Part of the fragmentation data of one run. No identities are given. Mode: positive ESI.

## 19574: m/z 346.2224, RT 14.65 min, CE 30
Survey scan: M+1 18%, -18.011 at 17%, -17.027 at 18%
peaks <- data.frame(mass = c(60.3614, 68.1647, 72.3150, 73.1286, 78.4705, 92.9412, 102.0482, 158.3728, 165.3961, 177.1558),
  y = c(999, 879, 829, 929, 972, 973, 894, 944, 909, 885))

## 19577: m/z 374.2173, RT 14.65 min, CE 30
peaks <- data.frame(mass = c(88.1119, 102.1267, 247.7848, 301.2701, 343.0181),
  y = c(999, 639, 369, 419, 450))

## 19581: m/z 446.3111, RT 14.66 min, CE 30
peaks <- data.frame(mass = c(88.1120, 102.1278, 299.1599, 311.8469, 379.2899),
  y = c(999, 488, 274, 303, 305))

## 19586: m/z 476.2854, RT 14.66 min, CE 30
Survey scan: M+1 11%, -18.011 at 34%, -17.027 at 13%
peaks <- data.frame(mass = c(81.1381, 88.1120, 90.3925, 106.0821, 153.5692, 161.6458, 261.6409),
  y = c(420, 999, 423, 490, 467, 457, 452))

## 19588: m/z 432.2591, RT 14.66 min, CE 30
peaks <- data.frame(mass = c(61.4574, 71.6761, 82.6041, 82.8456, 87.0039, 88.1121, 94.4938, 105.4767, 156.0538),
  y = c(281, 274, 303, 301, 303, 999, 287, 312, 290))

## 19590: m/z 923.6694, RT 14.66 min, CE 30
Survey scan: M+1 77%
peaks <- data.frame(mass = c(250.2524, 300.0846, 588.5757, 878.6839),
  y = c(999, 512, 473, 482))

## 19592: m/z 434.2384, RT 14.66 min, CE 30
peaks <- data.frame(mass = c(59.0605, 82.7033, 88.1118, 134.0889, 164.2683),
  y = c(999, 420, 956, 384, 466))

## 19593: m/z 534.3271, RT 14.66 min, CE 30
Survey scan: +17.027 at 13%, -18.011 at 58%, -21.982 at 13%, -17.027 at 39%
peaks <- data.frame(mass = c(61.0621, 88.1120, 105.9598, 250.2533, 504.3545),
  y = c(527, 696, 536, 999, 568))

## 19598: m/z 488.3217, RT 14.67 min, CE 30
peaks <- data.frame(mass = c(84.5104, 88.1115, 104.0315, 152.2004),
  y = c(590, 999, 627, 561))

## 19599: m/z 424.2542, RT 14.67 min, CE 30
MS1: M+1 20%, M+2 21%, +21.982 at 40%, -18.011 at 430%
peaks <- data.frame(mass = c(59.0603, 111.9872, 131.0364, 133.0861, 140.9041),
  y = c(999, 857, 947, 852, 783))

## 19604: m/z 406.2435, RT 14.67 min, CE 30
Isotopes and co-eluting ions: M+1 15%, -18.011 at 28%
peaks <- data.frame(mass = c(71.0027, 88.1123, 97.9806, 143.0857, 315.3121),
  y = c(823, 999, 954, 811, 909))

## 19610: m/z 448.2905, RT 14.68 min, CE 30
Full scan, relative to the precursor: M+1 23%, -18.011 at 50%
peaks <- data.frame(mass = c(50.8789, 82.6456, 88.1119, 108.6508, 277.4998, 340.4945),
  y = c(239, 241, 999, 238, 277, 233))

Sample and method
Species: Caenorhabditis elegans
Mass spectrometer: Thermo Orbitrap ID-X Tribrid
Genotype: osm-8(dr170) mutant
Medium: NGM plates with OP50, 51 mM NaCl
Time: day 1 adult
Material: whole worms (day 1 adults)
Method: positive mode lipidomics, C18
This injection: sample source: C.Elegans tissue
Dataset: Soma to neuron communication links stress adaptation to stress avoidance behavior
